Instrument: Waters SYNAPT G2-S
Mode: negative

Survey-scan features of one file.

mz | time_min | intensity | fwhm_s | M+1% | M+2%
112.985 | 0.64 | 4.5e3 | 3 | - | -
145.098 | 0.64 | 1.3e3 | 6 | - | -
135.030 | 0.65 | 5.1e3 | 4 | - | -
124.991 | 0.65 | 3.5e3 | 6 | - | -
215.033 | 0.65 | 3.2e3 | 5 | - | -
154.017 | 0.65 | 9.3e2 | 4 | - | -
177.040 | 0.67 | 4.9e3 | 7 | - | -
451.112 | 0.67 | 4.9e3 | 3 | 27 | -
351.058 | 0.67 | 4.8e3 | 5 | - | -
665.217 | 0.67 | 4.2e3 | 4 | - | -
300.040 | 0.67 | 3.8e3 | 5 | - | -
628.179 | 0.67 | 3.8e3 | 4 | - | -
209.067 | 0.67 | 3.6e3 | 3 | - | -
503.164 | 0.67 | 3.5e3 | 5 | - | -
711.222 | 0.67 | 2.9e3 | 4 | - | -
835.288 | 0.67 | 1.8e3 | 5 | - | -
180.034 | 0.67 | 1.8e3 | 3 | - | -
391.102 | 0.67 | 1.7e3 | 4 | - | -
182.013 | 0.67 | 1.6e3 | 3 | - | -
212.023 | 0.67 | 1.5e3 | 6 | - | -
220.083 | 0.67 | 1.3e3 | 4 | - | -
143.035 | 0.67 | 1.2e3 | 4 | - | -
197.055 | 0.67 | 1.2e3 | 6 | - | -
217.030 | 0.67 | 1.2e3 | 5 | - | -
281.088 | 0.67 | 8.0e2 | 4 | - | -
267.071 | 0.67 | 7.5e2 | 5 | - | -
262.057 | 0.67 | 7.4e2 | 4 | - | -
141.019 | 0.67 | 5.4e2 | 7 | - | -
209.030 | 0.69 | 4.9e3 | 8 | - | -
144.030 | 0.69 | 2.6e3 | 4 | - | -
549.168 | 0.69 | 2.0e3 | 4 | - | -
225.051 | 0.69 | 1.0e3 | 4 | - | -
175.013 | 0.69 | 1.0e3 | 9 | - | -
242.078 | 0.69 | 9.8e2 | 4 | - | -
673.234 | 0.69 | 7.3e2 | 4 | - | -
355.090 | 0.69 | 6.0e2 | 7 | - | -
154.062 | 0.69 | 5.6e2 | 6 | - | -
111.020 | 0.71 | 4.9e3 | 4 | - | -
173.057 | 0.71 | 4.1e3 | 4 | - | -
270.063 | 0.71 | 1.7e3 | 4 | - | -
747.270 | 0.71 | 1.6e3 | 4 | - | -
119.034 | 0.71 | 1.4e3 | 4 | - | -
259.057 | 0.71 | 1.3e3 | 4 | - | -
241.980 | 0.71 | 1.1e3 | 5 | - | -
253.051 | 0.71 | 9.3e2 | 4 | - | -
298.024 | 0.71 | 7.1e2 | 4 | - | -
187.109 | 0.71 | 6.7e2 | 6 | - | -
876.318 | 0.71 | 6.3e2 | 6 | - | -
152.996 | 0.71 | 3.9e2 | 5 | - | -
295.061 | 0.72 | 4.8e3 | 4 | - | -
258.026 | 0.72 | 3.7e3 | 5 | - | -
106.980 | 0.72 | 2.9e3 | 5 | - | -
254.034 | 0.72 | 2.9e3 | 7 | - | -
159.030 | 0.72 | 2.6e3 | 7 | - | -
356.063 | 0.72 | 2.2e3 | 5 | - | -
198.025 | 0.72 | 1.6e3 | 4 | - | -
146.046 | 0.72 | 1.6e3 | 4 | - | -
158.046 | 0.72 | 1.5e3 | 5 | - | -
163.061 | 0.72 | 1.4e3 | 7 | - | -
207.050 | 0.72 | 1.1e3 | 4 | - | -
194.997 | 0.72 | 1.1e3 | 3 | - | -
243.017 | 0.72 | 1.1e3 | 4 | - | -
317.076 | 0.72 | 1.1e3 | 4 | - | -
293.054 | 0.72 | 1.0e3 | 4 | - | -
206.997 | 0.72 | 1.0e3 | 5 | - | -
211.001 | 0.72 | 8.4e2 | 9 | - | -
103.003 | 0.72 | 7.4e2 | 7 | - | -
314.020 | 0.72 | 6.2e2 | 6 | - | -
296.008 | 0.72 | 3.9e2 | 5 | - | -
188.057 | 0.74 | 2.5e3 | 5 | - | -
157.014 | 0.74 | 1.2e3 | 6 | - | -
291.036 | 0.74 | 9.3e2 | 5 | - | -
162.023 | 0.74 | 8.9e2 | 11 | - | -
204.034 | 0.74 | 8.6e2 | 6 | - | -
356.044 | 0.74 | 8.4e2 | 6 | - | -
178.018 | 0.74 | 7.9e2 | 4 | - | -
235.041 | 0.77 | 2.7e3 | 6 | - | -
492.964 | 0.77 | 2.0e3 | 4 | - | -
245.031 | 0.77 | 1.4e3 | 6 | - | -
234.992 | 0.77 | 1.4e3 | 5 | - | -
191.410 | 0.77 | 1.3e3 | 6 | - | -
857.247 | 0.77 | 1.1e3 | 7 | - | -
152.986 | 0.77 | 8.2e2 | 9 | - | -
191.356 | 0.77 | 6.6e2 | 7 | - | -
111.247 | 0.77 | 6.0e2 | 6 | - | -
635.012 | 0.79 | 1.7e3 | 4 | - | -
427.012 | 0.79 | 1.4e3 | 7 | - | -
650.986 | 0.79 | 1.1e3 | 6 | - | -
268.050 | 0.79 | 1.0e3 | 7 | - | -
310.970 | 0.79 | 9.4e2 | 7 | - | -
473.915 | 0.79 | 8.2e2 | 4 | - | -
177.030 | 0.79 | 6.8e2 | 5 | - | -
111.229 | 0.79 | 6.4e2 | 7 | - | -
1088.305 | 0.79 | 4.6e2 | 4 | - | -
442.986 | 0.80 | 3.1e3 | 7 | 17 | 12
458.959 | 0.80 | 2.3e3 | 6 | - | -
208.029 | 0.80 | 1.7e3 | 10 | - | -
331.127 | 0.80 | 1.1e3 | 3 | - | -
191.379 | 0.80 | 9.7e2 | 6 | - | -
339.033 | 0.80 | 8.3e2 | 7 | - | -
